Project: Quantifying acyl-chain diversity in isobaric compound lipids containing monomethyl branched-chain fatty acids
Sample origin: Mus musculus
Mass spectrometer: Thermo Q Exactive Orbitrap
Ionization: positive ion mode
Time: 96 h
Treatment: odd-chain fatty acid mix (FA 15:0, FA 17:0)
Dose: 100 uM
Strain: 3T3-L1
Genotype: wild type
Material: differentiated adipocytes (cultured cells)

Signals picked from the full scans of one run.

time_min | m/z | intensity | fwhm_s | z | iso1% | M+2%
26.39 | 535.4723 | 1.2e6 | 9 | 1 | 46 | -
26.39 | 883.7574 | 7.6e5 | 9 | - | - | -
26.39 | 847.7031 | 5.8e5 | 9 | - | - | -
26.39 | 797.7721 | 5.4e5 | 9 | - | - | -
26.39 | 1607.4518 | 5.0e5 | 4 | - | - | -
26.39 | 547.4714 | 4.5e5 | 14 | - | - | -
26.40 | 838.8173 | 4.1e5 | 4 | - | - | -
26.42 | 240.2681 | 1.6e6 | 9 | 1 | 19 | -
26.42 | 800.7175 | 6.3e5 | 10 | - | - | -
26.42 | 897.7275 | 5.5e5 | 6 | - | - | -
26.43 | 495.4763 | 3.3e6 | 8 | 1 | 33 | 7
26.43 | 751.7167 | 1.5e6 | 7 | 1 | 45 | -
26.43 | 811.7144 | 8.7e5 | 7 | 1 | 69 | 16
26.43 | 509.4568 | 6.4e5 | 6 | 1 | 36 | -
26.44 | 437.3447 | 1.0e6 | 15 | - | - | -
26.44 | 915.7759 | 1.0e6 | 7 | - | - | -
26.44 | 844.7767 | 1.0e6 | 8 | 1 | 51 | -
26.44 | 773.6982 | 7.1e5 | 6 | 1 | 62 | -
26.44 | 933.7883 | 7.0e5 | 9 | 1 | 74 | -
26.44 | 966.8452 | 5.1e5 | 9 | - | - | -
26.44 | 1702.5061 | 3.9e5 | 7 | - | - | -
26.44 | 587.5027 | 3.9e5 | 8 | - | - | -
26.44 | 1729.5228 | 3.7e5 | 5 | - | - | -
26.46 | 523.4721 | 3.6e6 | 10 | 1 | 43 | 9
26.46 | 940.8307 | 3.1e6 | 9 | 1 | 62 | -
26.46 | 921.7873 | 2.0e6 | 8 | 1 | 62 | -
26.46 | 413.2654 | 1.6e6 | 9 | 1 | 32 | -
26.46 | 944.8599 | 1.4e6 | 10 | 1 | 55 | -
26.46 | 972.8936 | 9.3e5 | 11 | 1 | 73 | -
26.46 | 986.9100 | 8.7e5 | 12 | 1 | 88 | -
26.46 | 958.8776 | 7.9e5 | 15 | 1 | 83 | -
26.46 | 908.7709 | 6.8e5 | 14 | - | - | -
26.46 | 1000.9249 | 4.6e5 | 9 | 1 | 84 | -
26.46 | 551.5372 | 4.6e5 | 7 | 1 | 51 | -
26.46 | 938.8493 | 4.2e5 | 7 | 1 | 60 | -
26.46 | 848.8035 | 3.9e5 | 13 | - | - | -
26.47 | 780.7429 | 3.3e6 | 7 | 1 | 63 | 16
26.47 | 942.8440 | 2.1e6 | 9 | - | - | -
26.47 | 843.7400 | 1.0e6 | 8 | 1 | 61 | -
26.49 | 919.7752 | 6.8e5 | 6 | 1 | 67 | -
26.49 | 617.5495 | 6.7e5 | 9 | 1 | 33 | -
26.50 | 890.8888 | 1.2e6 | 5 | - | - | -
26.50 | 953.7278 | 4.6e5 | 9 | 1 | 45 | -
26.52 | 611.5390 | 7.7e5 | 10 | 1 | 55 | -
26.53 | 603.5339 | 2.0e6 | 8 | 1 | 50 | -
26.53 | 911.7472 | 1.9e6 | 8 | 1 | 64 | 26
26.53 | 867.7771 | 1.5e6 | 3 | - | - | -
26.53 | 868.7801 | 1.4e6 | 5 | - | - | -
26.53 | 1768.5532 | 1.2e6 | 6 | 1 | 138 | 80
26.53 | 222.7026 | 3.5e5 | 8 | - | - | -
26.54 | 834.7530 | 4.0e6 | 6 | - | - | -
26.54 | 808.7372 | 3.3e6 | 6 | 1 | 70 | -
26.54 | 537.5234 | 2.8e6 | 8 | 1 | 36 | -
26.54 | 794.7216 | 2.7e6 | 6 | 1 | 57 | -
26.54 | 846.7530 | 2.2e6 | 6 | - | - | -
26.54 | 922.8211 | 2.2e6 | 8 | 1 | 76 | -
26.54 | 954.8444 | 1.8e6 | 9 | 1 | 63 | -
26.54 | 889.7614 | 1.6e6 | 7 | - | - | -
26.54 | 760.5835 | 9.3e5 | 8 | 1 | 61 | -
26.54 | 780.7067 | 8.4e5 | 4 | - | - | -
26.54 | 793.7110 | 8.0e5 | 6 | - | - | -
26.54 | 861.7714 | 7.8e5 | 8 | - | - | -
26.54 | 732.5530 | 6.6e5 | 7 | - | - | -
26.54 | 625.5188 | 4.7e5 | 8 | - | - | -
26.54 | 766.6889 | 4.4e5 | 8 | - | - | -
26.54 | 968.9002 | 4.2e5 | 5 | - | - | -
26.54 | 774.5991 | 3.9e5 | 6 | - | - | -
26.56 | 589.5182 | 1.2e6 | 15 | - | - | -
26.56 | 1738.5798 | 4.5e5 | 6 | - | - | -
26.57 | 1742.5373 | 2.3e6 | 5 | 1 | 100 | 78
26.57 | 589.5542 | 1.2e6 | 11 | 1 | 57 | -
26.59 | 605.5494 | 2.0e6 | 10 | 1 | 42 | -
26.59 | 575.5385 | 7.2e5 | 10 | 1 | 35 | -
26.60 | 561.5232 | 4.2e6 | 11 | 1 | 45 | -
26.60 | 885.7297 | 3.6e6 | 9 | 1 | 57 | 26
26.60 | 899.8208 | 9.5e5 | 13 | 1 | 47 | -
26.60 | 952.8317 | 9.0e5 | 7 | 1 | 76 | -
26.60 | 216.1987 | 7.2e5 | 9 | - | - | -
26.60 | 936.8373 | 5.6e5 | 6 | 1 | 58 | -
26.62 | 817.7636 | 2.3e6 | 9 | 1 | 57 | 24
26.62 | 1711.5679 | 1.6e6 | 6 | 1 | 114 | 64
26.62 | 901.7608 | 1.1e6 | 8 | 1 | 43 | 27
26.62 | 933.7879 | 6.8e5 | 6 | - | - | -
26.62 | 369.3505 | 4.8e5 | 9 | - | - | -
26.62 | 1061.9508 | 4.0e5 | 17 | - | - | -
26.62 | 919.8875 | 3.6e5 | 7 | - | - | -
26.62 | 927.7116 | 3.5e5 | 9 | - | - | -
26.62 | 216.4495 | 3.5e5 | 10 | - | - | -
26.63 | 864.8708 | 2.5e6 | 11 | 1 | 64 | -
26.63 | 904.8686 | 1.0e6 | 9 | 1 | 52 | -
26.63 | 1687.5181 | 6.4e5 | 4 | - | - | -
26.63 | 879.7761 | 4.2e5 | 8 | - | - | -
26.64 | 551.5382 | 1.3e6 | 8 | 1 | 56 | -
26.64 | 862.8209 | 1.1e6 | 15 | - | - | -
26.64 | 864.6643 | 8.5e5 | 9 | - | - | -
26.67 | 872.8041 | 2.0e6 | 13 | 1 | 80 | -
26.67 | 594.5521 | 4.2e5 | 9 | - | - | -
26.69 | 836.8015 | 3.9e6 | 15 | - | - | -
26.69 | 1690.5064 | 3.0e6 | 6 | 1 | 155 | 70
26.69 | 1685.5524 | 1.1e6 | 5 | 1 | 92 | 83
26.69 | 869.8201 | 9.2e5 | 7 | - | - | -
26.69 | 907.7723 | 7.3e5 | 8 | - | - | -
26.69 | 590.5215 | 5.7e5 | 14 | - | - | -
26.69 | 973.8986 | 3.5e5 | 15 | - | - | -
26.70 | 579.5343 | 3.0e6 | 9 | 1 | 46 | 11
26.70 | 1659.5355 | 1.0e6 | 6 | - | - | -
26.70 | 1661.5166 | 6.4e5 | 6 | 1 | 50 | -
26.70 | 209.6949 | 5.3e5 | 8 | - | - | -
26.70 | 1060.9458 | 4.7e5 | 16 | - | - | -
26.72 | 878.8529 | 2.1e6 | 9 | 1 | 64 | -
26.72 | 863.8255 | 4.8e5 | 21 | - | - | -
26.73 | 1664.4919 | 3.1e6 | 6 | 1 | 109 | 58
26.73 | 859.7143 | 3.0e6 | 9 | 1 | 46 | 24
26.73 | 908.8083 | 1.0e6 | 7 | 1 | 65 | -
26.73 | 815.7363 | 7.5e5 | 9 | - | - | -
26.73 | 1086.9626 | 3.8e5 | 12 | - | - | -
26.75 | 1634.4802 | 1.1e6 | 7 | 1 | 113 | 75
26.75 | 521.4919 | 6.8e5 | 9 | - | - | -
26.76 | 837.8078 | 1.2e6 | 15 | - | - | -
26.76 | 892.8687 | 9.9e5 | 9 | 1 | 80 | -
26.76 | 851.8249 | 6.4e5 | 12 | - | - | -
26.76 | 896.7702 | 6.4e5 | 8 | 1 | 29 | -
26.77 | 813.7297 | 3.7e6 | 9 | 1 | 58 | -
26.77 | 980.8625 | 3.7e5 | 9 | 1 | 73 | -
26.79 | 535.4731 | 5.7e5 | 9 | 1 | 36 | -
26.79 | 889.7607 | 3.7e5 | 6 | - | - | -
26.80 | 943.8503 | 1.5e6 | 10 | - | - | -
26.80 | 818.7228 | 9.1e5 | 5 | - | - | -
26.80 | 796.7363 | 8.4e5 | 9 | - | - | -
26.80 | 807.7258 | 5.0e5 | 11 | - | - | -
26.80 | 495.4762 | 4.6e5 | 9 | 1 | 45 | -
26.80 | 829.7039 | 3.7e5 | 8 | - | - | -
26.82 | 765.7323 | 4.0e6 | 7 | 1 | 57 | 13
26.82 | 523.4727 | 2.6e6 | 7 | 1 | 31 | 7
26.82 | 852.8361 | 1.2e6 | 8 | 1 | 60 | 17
26.82 | 866.8520 | 8.6e5 | 6 | 1 | 61 | 22
26.82 | 825.7300 | 8.1e5 | 7 | 1 | 62 | -
26.82 | 601.5184 | 7.1e5 | 7 | 1 | 38 | -
26.82 | 1074.9627 | 6.0e5 | 24 | 1 | 79 | -
26.82 | 1609.4676 | 4.7e5 | 5 | 1 | 55 | -
26.83 | 787.7140 | 3.0e6 | 6 | 1 | 50 | 13
26.83 | 935.8034 | 1.7e6 | 10 | 1 | 51 | 20
26.83 | 858.7912 | 1.5e6 | 8 | 1 | 60 | -
26.83 | 240.2681 | 1.1e6 | 12 | 1 | 17 | -
26.83 | 824.8052 | 9.2e5 | 6 | 1 | 60 | -
26.83 | 1000.9243 | 6.7e5 | 10 | 1 | 55 | -
26.83 | 1014.9407 | 6.0e5 | 9 | 1 | 55 | -
26.83 | 803.6882 | 4.3e5 | 5 | 1 | 45 | -
26.83 | 1100.9786 | 3.7e5 | 31 | - | - | -
26.85 | 924.8369 | 2.2e6 | 8 | 1 | 63 | 23
26.85 | 987.9142 | 4.8e5 | 10 | - | - | -
26.85 | 921.7880 | 4.1e5 | 8 | 1 | 55 | -
26.87 | 954.8464 | 1.8e6 | 7 | 1 | 62 | -
26.87 | 956.8623 | 1.7e6 | 31 | 1 | 68 | -
26.87 | 799.7143 | 7.3e5 | 6 | 1 | 49 | -
26.87 | 631.5647 | 4.2e5 | 10 | 1 | 57 | -
26.87 | 933.7859 | 3.6e5 | 6 | 1 | 55 | -
26.89 | 928.8314 | 3.9e6 | 8 | 1 | 63 | -
26.89 | 862.7833 | 3.7e6 | 3 | 1 | 59 | -
26.89 | 846.7532 | 3.3e6 | 3 | 1 | 55 | -
26.89 | 794.7217 | 3.3e6 | 3 | 1 | 58 | -
26.89 | 806.7227 | 2.9e6 | 3 | 1 | 46 | -
26.89 | 818.7233 | 2.2e6 | 3 | 1 | 56 | -
26.89 | 810.7505 | 2.0e6 | 3 | 1 | 55 | -
26.89 | 792.7070 | 1.7e6 | 3 | 1 | 52 | -
26.89 | 796.7351 | 1.7e6 | 3 | 1 | 76 | -
26.89 | 874.7838 | 1.7e6 | 3 | 1 | 73 | -
26.89 | 832.7384 | 1.4e6 | 3 | 1 | 53 | -
26.89 | 860.7684 | 1.4e6 | 3 | 1 | 50 | -
26.89 | 780.7072 | 1.3e6 | 3 | 1 | 42 | -
26.89 | 760.5846 | 1.2e6 | 3 | - | - | -
26.89 | 732.5520 | 8.2e5 | 3 | - | - | -
26.89 | 782.7231 | 7.0e5 | 3 | 1 | 49 | -
26.89 | 746.5666 | 6.8e5 | 6 | - | - | -
26.89 | 766.6921 | 6.0e5 | 3 | - | - | -
26.89 | 778.6914 | 5.3e5 | 3 | - | - | -
26.89 | 768.7072 | 4.0e5 | 9 | - | - | -
26.89 | 858.7555 | 3.6e5 | 9 | - | - | -
26.89 | 547.4719 | 3.5e5 | 7 | - | - | -
26.90 | 946.8777 | 3.0e6 | 8 | 1 | 75 | -
26.90 | 874.8225 | 1.7e6 | 10 | 1 | 71 | -
26.90 | 945.8630 | 5.4e5 | 15 | - | - | -
26.92 | 960.8941 | 4.0e6 | 8 | 1 | 73 | -
26.92 | 988.9252 | 3.9e6 | 8 | 1 | 62 | 25
26.92 | 925.7609 | 1.9e6 | 8 | 1 | 60 | 27
26.92 | 1796.5851 | 7.6e5 | 5 | 1 | 146 | 93
26.92 | 967.7435 | 3.6e5 | 6 | - | - | -
26.93 | 903.7772 | 1.0e6 | 7 | - | - | -
26.93 | 882.7959 | 4.7e5 | 7 | - | - | -
26.93 | 968.8584 | 3.5e5 | 15 | - | - | -
26.95 | 551.5390 | 1.6e6 | 9 | 1 | 32 | -
26.95 | 936.8368 | 1.2e6 | 8 | 1 | 60 | -
26.95 | 1770.5681 | 1.2e6 | 8 | 1 | 114 | 94
26.95 | 576.5419 | 8.0e5 | 10 | - | - | -
26.96 | 876.7985 | 4.0e6 | 3 | - | - | -
26.96 | 837.7715 | 3.4e6 | 3 | - | - | -
26.96 | 810.7506 | 1.8e6 | 3 | 1 | 71 | -
26.96 | 874.7840 | 1.5e6 | 4 | - | - | -
26.96 | 860.7708 | 8.0e5 | 3 | - | - | -
26.96 | 760.5847 | 6.8e5 | 4 | - | - | -
26.96 | 889.8011 | 4.4e5 | 4 | - | - | -
26.96 | 782.7227 | 4.3e5 | 3 | - | - | -
26.97 | 589.5547 | 1.3e6 | 9 | 1 | 49 | -
26.99 | 591.5339 | 2.7e6 | 9 | 1 | 47 | -
26.99 | 575.5390 | 2.0e6 | 11 | - | - | -
26.99 | 1715.5470 | 3.7e5 | 5 | - | - | -
27.00 | 1744.5543 | 2.9e6 | 8 | 1 | 118 | 84
27.00 | 899.7452 | 2.8e6 | 10 | 1 | 68 | 24
27.00 | 853.7629 | 9.7e5 | 6 | - | - | -
27.00 | 941.7285 | 5.8e5 | 7 | - | - | -
27.02 | 831.7780 | 1.4e6 | 10 | 1 | 58 | 23
27.02 | 1739.5992 | 5.5e5 | 7 | 1 | 161 | -
27.02 | 918.8842 | 5.4e5 | 9 | 1 | 60 | -
27.02 | 914.8455 | 4.6e5 | 9 | - | - | -
27.03 | 878.7014 | 1.1e6 | 5 | 1 | 66 | -
27.03 | 219.7027 | 4.6e5 | 10 | 2 | 26 | -
27.03 | 369.3509 | 4.1e5 | 7 | - | - | -
27.05 | 603.5339 | 2.3e6 | 16 | 1 | 44 | -
27.05 | 565.5530 | 9.5e5 | 7 | 1 | 39 | -
27.05 | 915.7741 | 6.2e5 | 8 | 1 | 48 | -
27.05 | 893.7919 | 4.1e5 | 7 | - | - | -
27.05 | 952.7615 | 4.1e5 | 4 | - | - | -
27.06 | 578.5564 | 9.7e5 | 11 | - | - | -
27.06 | 1689.5333 | 5.4e5 | 3 | 1 | 79 | -
27.08 | 1718.5383 | 1.9e6 | 6 | 1 | 111 | 72
27.08 | 1713.5778 | 3.5e5 | 4 | - | - | -
27.09 | 886.8204 | 3.1e6 | 10 | 1 | 66 | -
27.09 | 891.7769 | 3.5e5 | 9 | - | - | -
27.10 | 565.5186 | 3.8e6 | 9 | 1 | 43 | 10
27.10 | 577.5528 | 1.9e6 | 13 | - | - | -
27.10 | 892.8687 | 1.7e6 | 8 | 1 | 49 | -
27.10 | 593.5489 | 6.8e5 | 12 | 1 | 38 | -
27.10 | 1662.5127 | 6.6e5 | 9 | - | - | -
27.10 | 1687.5652 | 6.5e5 | 7 | - | - | -
27.10 | 1664.5187 | 6.2e5 | 7 | - | - | -
27.10 | 883.8386 | 4.8e5 | 13 | - | - | -
27.10 | 213.1988 | 3.9e5 | 9 | - | - | -
27.12 | 873.7298 | 2.2e6 | 9 | 1 | 63 | 23
27.12 | 1692.5234 | 1.9e6 | 8 | 1 | 130 | 82
27.12 | 1088.9781 | 4.6e5 | 28 | - | - | -
27.13 | 780.7067 | 4.2e6 | 5 | - | - | -
27.13 | 549.4892 | 3.3e6 | 8 | 1 | 35 | -
27.13 | 916.8309 | 3.0e6 | 9 | 1 | 71 | -
27.13 | 663.4529 | 2.9e6 | 3 | 1 | 47 | -
27.13 | 782.7222 | 2.9e6 | 3 | - | - | -
27.13 | 563.5040 | 2.7e6 | 9 | 1 | 41 | -
27.13 | 902.8154 | 2.4e6 | 4 | 1 | 72 | -
27.13 | 535.5078 | 2.2e6 | 9 | 1 | 42 | -
27.13 | 764.5733 | 1.4e6 | 3 | - | - | -
27.13 | 575.5031 | 1.1e6 | 8 | 1 | 40 | -
27.13 | 535.4722 | 1.0e6 | 5 | - | - | -
27.13 | 750.5584 | 9.8e5 | 3 | 1 | 65 | -
27.13 | 547.4711 | 9.0e5 | 5 | - | - | -
27.13 | 561.4869 | 4.1e5 | 4 | - | - | -
27.13 | 593.5975 | 3.6e5 | 2 | - | - | -
27.15 | 1663.5162 | 8.3e5 | 9 | - | - | -
27.16 | 827.7453 | 3.1e6 | 9 | 1 | 53 | 18
27.16 | 906.8843 | 9.1e5 | 9 | 1 | 57 | -
27.16 | 521.4924 | 7.1e5 | 10 | 1 | 43 | -
27.17 | 839.7461 | 1.1e6 | 8 | 1 | 79 | -
27.17 | 851.8252 | 9.8e5 | 15 | - | - | -
27.17 | 910.7868 | 4.5e5 | 7 | - | - | -
27.17 | 1089.9809 | 4.2e5 | 6 | 1 | 56 | -
27.17 | 843.7199 | 4.2e5 | 7 | - | - | -
27.19 | 1636.4996 | 5.5e5 | 6 | 1 | 99 | 63
27.23 | 537.4900 | 3.3e6 | 9 | 1 | 35 | 6
27.23 | 866.8528 | 2.1e6 | 7 | 1 | 56 | 18
27.23 | 509.4922 | 1.8e6 | 8 | 1 | 34 | 7
27.23 | 825.8054 | 1.6e6 | 14 | 1 | 28 | -
27.23 | 880.8684 | 1.3e6 | 7 | 1 | 64 | 24
27.23 | 838.8207 | 1.3e6 | 9 | 1 | 60 | -
27.25 | 900.8369 | 1.3e6 | 9 | - | - | -
27.25 | 872.8077 | 7.9e5 | 7 | 1 | 49 | -
27.25 | 817.7039 | 5.6e5 | 9 | - | - | -
27.25 | 495.4764 | 4.4e5 | 9 | 1 | 34 | -
27.26 | 240.2682 | 1.6e6 | 13 | 1 | 14 | -
27.26 | 938.8527 | 1.1e6 | 10 | 1 | 73 | -
27.26 | 949.8193 | 5.3e5 | 11 | - | - | -
27.26 | 972.8906 | 3.7e5 | 15 | - | - | -
27.27 | 888.8373 | 2.7e6 | 10 | 1 | 57 | -
27.27 | 813.7296 | 1.4e6 | 7 | 1 | 61 | 15
27.27 | 988.9256 | 1.1e6 | 10 | 1 | 73 | 28
27.27 | 974.9094 | 1.0e6 | 9 | 1 | 63 | -
27.27 | 1002.9413 | 9.4e5 | 8 | 1 | 71 | 28
27.27 | 893.7926 | 3.6e5 | 5 | 1 | 58 | -
27.29 | 923.8028 | 3.0e6 | 9 | 1 | 62 | 19
27.29 | 960.8935 | 8.2e5 | 9 | - | - | -
27.29 | 970.8765 | 5.0e5 | 29 | - | - | -
27.29 | 871.7705 | 4.8e5 | 7 | - | - | -
27.30 | 947.8794 | 1.2e6 | 10 | - | - | -
27.30 | 939.7781 | 5.5e5 | 9 | 1 | 73 | -
27.30 | 942.8450 | 3.9e5 | 8 | - | - | -
27.33 | 917.7927 | 7.3e5 | 7 | - | - | -
27.35 | 566.5571 | 3.6e5 | 6 | - | - | -
27.35 | 971.8804 | 3.5e5 | 28 | - | - | -
27.38 | 867.7769 | 2.5e6 | 9 | 1 | 59 | 21
27.38 | 845.7948 | 2.0e6 | 10 | 1 | 69 | 18
27.38 | 913.7622 | 1.6e6 | 9 | 1 | 59 | 24
27.38 | 890.8535 | 1.3e6 | 11 | 1 | 64 | -
27.38 | 932.8998 | 9.2e5 | 10 | 1 | 70 | -
27.38 | 619.5654 | 3.6e5 | 13 | 1 | 45 | -
27.39 | 976.9254 | 3.7e6 | 8 | 1 | 70 | 25
27.39 | 948.8933 | 3.7e6 | 9 | 1 | 70 | -
27.39 | 934.8772 | 3.1e6 | 9 | 1 | 63 | -
27.39 | 605.5497 | 1.4e6 | 8 | 1 | 43 | -
27.39 | 1772.5853 | 6.9e5 | 6 | 1 | 114 | 69
27.39 | 946.9161 | 5.7e5 | 8 | 1 | 67 | -
27.39 | 904.8688 | 5.4e5 | 10 | 1 | 66 | -
27.40 | 846.7534 | 4.3e6 | 3 | 1 | 55 | -
27.40 | 862.7857 | 3.8e6 | 3 | 1 | 57 | -
27.40 | 806.7228 | 3.2e6 | 3 | 1 | 60 | -
27.40 | 818.7227 | 3.0e6 | 3 | 1 | 52 | -
27.40 | 810.7519 | 2.7e6 | 5 | 1 | 51 | 15
27.40 | 864.7981 | 2.6e6 | 5 | 1 | 64 | -
27.40 | 874.7842 | 2.6e6 | 3 | 1 | 59 | -
27.40 | 792.7065 | 2.5e6 | 3 | 1 | 43 | -
27.40 | 796.7367 | 2.2e6 | 5 | 1 | 57 | 13
27.40 | 860.7693 | 2.0e6 | 3 | 1 | 56 | -
27.40 | 832.7380 | 1.6e6 | 3 | 1 | 55 | -
27.40 | 890.8158 | 1.6e6 | 5 | 1 | 46 | -
27.40 | 760.5837 | 1.5e6 | 3 | 1 | 44 | -
27.40 | 780.7067 | 1.3e6 | 5 | 1 | 52 | -
27.40 | 782.7206 | 9.4e5 | 3 | 1 | 46 | -
27.40 | 902.8115 | 9.4e5 | 3 | 1 | 61 | -
27.40 | 732.5527 | 9.1e5 | 5 | 1 | 46 | -
27.40 | 746.5683 | 9.0e5 | 3 | 1 | 38 | -
27.40 | 766.6903 | 7.9e5 | 6 | 1 | 53 | -
27.40 | 888.7995 | 7.0e5 | 6 | 1 | 50 | -
27.40 | 774.5996 | 6.8e5 | 3 | - | - | -
27.40 | 844.7378 | 5.9e5 | 4 | 1 | 44 | -
27.40 | 758.5695 | 5.4e5 | 5 | - | - | -
27.40 | 768.7055 | 4.6e5 | 6 | 1 | 78 | -
27.40 | 778.6909 | 4.5e5 | 5 | 1 | 78 | -
27.40 | 804.7066 | 4.4e5 | 3 | 1 | 38 | -
27.40 | 764.6746 | 4.2e5 | 4 | - | - | -
27.40 | 790.6917 | 3.8e5 | 5 | - | - | -
27.40 | 664.4574 | 3.5e5 | 8 | - | - | -
27.46 | 874.8215 | 2.2e6 | 16 | 1 | 58 | -
27.46 | 924.8384 | 1.2e6 | 8 | 1 | 71 | -
27.48 | 1716.5596 | 4.0e5 | 6 | 1 | 122 | 95
27.49 | 864.8330 | 4.0e6 | 15 | 1 | 49 | -
27.49 | 577.5544 | 2.8e6 | 9 | 1 | 40 | -
27.49 | 906.8839 | 2.4e6 | 9 | 1 | 69 | -
27.49 | 593.5497 | 2.0e6 | 13 | 1 | 36 | -
27.49 | 930.8462 | 1.8e6 | 7 | 1 | 53 | -
27.49 | 900.8362 | 1.7e6 | 8 | 1 | 67 | 19
27.49 | 591.5701 | 1.6e6 | 11 | 1 | 39 | -
27.49 | 878.8525 | 1.5e6 | 9 | 1 | 55 | -
27.49 | 896.8490 | 1.3e6 | 14 | 1 | 19 | -
27.49 | 1102.9942 | 6.8e5 | 20 | 1 | 56 | 35
27.49 | 1746.5694 | 3.5e5 | 6 | 1 | 136 | 54
27.51 | 936.8940 | 3.9e6 | 9 | 1 | 59 | 20
27.51 | 950.9093 | 3.3e6 | 9 | 1 | 66 | 19
27.51 | 922.8764 | 3.2e6 | 9 | 1 | 74 | 25
27.51 | 908.8589 | 2.6e6 | 9 | 1 | 62 | 20
27.51 | 549.5233 | 2.3e6 | 9 | 1 | 42 | -
27.51 | 579.5343 | 2.3e6 | 8 | 1 | 42 | 7
27.51 | 920.8998 | 1.6e6 | 10 | 1 | 64 | -
27.52 | 878.8135 | 2.2e6 | 3 | 1 | 59 | -
27.52 | 887.7452 | 1.5e6 | 8 | 1 | 57 | 22
27.52 | 795.7259 | 1.1e6 | 3 | - | - | -
27.52 | 807.7254 | 8.2e5 | 3 | - | - | -
27.52 | 1690.5427 | 7.0e5 | 7 | 1 | 131 | 76
27.52 | 860.7715 | 6.6e5 | 3 | 1 | 70 | -
27.52 | 797.7408 | 6.0e5 | 3 | - | - | -
27.52 | 793.7096 | 5.9e5 | 3 | - | - | -
27.52 | 780.7063 | 5.5e5 | 3 | - | - | -
27.52 | 1720.5563 | 5.5e5 | 8 | 1 | 118 | 89
27.52 | 746.5669 | 4.1e5 | 4 | - | - | -
27.52 | 1660.5331 | 3.5e5 | 7 | 1 | 125 | 58
27.53 | 591.5340 | 2.3e6 | 16 | 1 | 40 | -
27.53 | 857.7354 | 8.0e5 | 11 | 1 | 58 | 28
27.55 | 535.5080 | 2.0e6 | 10 | 1 | 43 | -
27.56 | 853.7610 | 5.1e5 | 8 | 1 | 77 | -
27.58 | 823.7575 | 3.3e6 | 3 | - | - | -
27.58 | 834.7543 | 2.6e6 | 3 | - | - | -
27.58 | 876.7986 | 2.2e6 | 3 | 1 | 59 | -
27.58 | 808.7385 | 2.0e6 | 3 | - | - | -
27.58 | 862.7844 | 1.9e6 | 3 | 1 | 51 | -
27.58 | 794.7231 | 1.9e6 | 3 | - | - | -
27.58 | 878.8139 | 1.8e6 | 3 | - | - | -
27.58 | 846.7538 | 1.8e6 | 3 | 1 | 55 | -
27.58 | 825.7728 | 1.3e6 | 3 | - | - | -
27.58 | 806.7227 | 1.2e6 | 3 | 1 | 56 | -
27.58 | 818.7221 | 1.2e6 | 3 | 1 | 54 | -
27.58 | 865.8038 | 1.1e6 | 3 | - | - | -
27.58 | 563.5030 | 9.5e5 | 10 | - | - | -
27.58 | 792.7074 | 9.3e5 | 3 | - | - | -
27.58 | 890.8122 | 8.6e5 | 7 | 1 | 67 | -
27.58 | 549.4887 | 8.0e5 | 11 | - | - | -
27.58 | 963.8343 | 7.3e5 | 10 | 1 | 65 | 22
27.58 | 860.7704 | 6.4e5 | 4 | - | - | -
27.58 | 1076.9780 | 6.1e5 | 21 | 1 | 61 | 30
27.58 | 875.7868 | 6.0e5 | 3 | - | - | -
27.58 | 986.9054 | 3.9e5 | 16 | 1 | 55 | -
27.59 | 884.8204 | 1.1e6 | 8 | 1 | 77 | 65
27.61 | 565.5526 | 3.7e6 | 15 | 1 | 44 | -
27.61 | 369.3509 | 8.4e5 | 8 | 1 | 29 | -
27.61 | 1634.5181 | 4.3e5 | 6 | 1 | 112 | 61
27.62 | 523.5079 | 3.6e6 | 7 | 1 | 43 | 9
